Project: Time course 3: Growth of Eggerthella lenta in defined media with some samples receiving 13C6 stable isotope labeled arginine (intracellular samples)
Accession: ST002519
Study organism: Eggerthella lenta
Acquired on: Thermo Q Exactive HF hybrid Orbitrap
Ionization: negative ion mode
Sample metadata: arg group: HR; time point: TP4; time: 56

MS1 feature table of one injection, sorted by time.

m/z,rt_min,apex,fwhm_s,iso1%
143.0350,3.80,1.0e5,11,-
284.8384,3.80,2.6e4,37,-
99.0453,3.80,2.5e4,9,-
176.0388,3.80,1.9e4,14,-
187.8140,3.80,1.7e4,20,-
167.8368,3.80,1.6e4,38,-
231.8661,3.80,1.5e4,17,-
214.0810,3.80,1.4e4,4,-
217.8780,3.80,1.3e4,23,-
135.0107,3.82,7.9e4,50,-
140.9861,3.82,5.5e4,6,-
112.9896,3.82,2.9e4,7,-
91.0201,3.83,5.1e4,12,-
263.8897,3.86,2.1e4,56,-
124.8913,3.87,1.5e4,76,-
327.8596,3.87,1.3e4,18,-
265.1482,3.88,2.5e4,32,-
112.9896,3.89,2.2e4,5,-
194.9059,3.89,1.6e4,54,-
144.9594,3.89,1.5e4,29,-
219.8456,3.90,4.6e4,61,-
282.8414,3.90,4.4e4,39,-
119.9470,3.90,3.5e4,17,-
190.8796,3.90,1.8e4,19,-
205.9396,3.90,1.6e4,19,-
187.8133,3.90,1.5e4,13,-
190.9498,3.90,1.4e4,18,-
186.8643,3.90,1.4e4,24,-
188.9494,3.92,5.6e4,23,-
356.8295,3.92,1.3e4,21,-
146.9712,3.93,1.6e4,19,-
185.0127,3.97,6.5e4,12,-
178.9205,3.97,2.4e4,23,-
249.9224,3.97,1.8e4,45,-
174.0021,3.97,1.8e4,23,-
231.9961,3.97,1.6e4,38,-
112.9808,3.97,1.5e4,18,-
315.8337,3.99,6.2e4,52,-
112.9891,3.99,3.0e4,8,-
229.9526,3.99,1.6e4,21,-
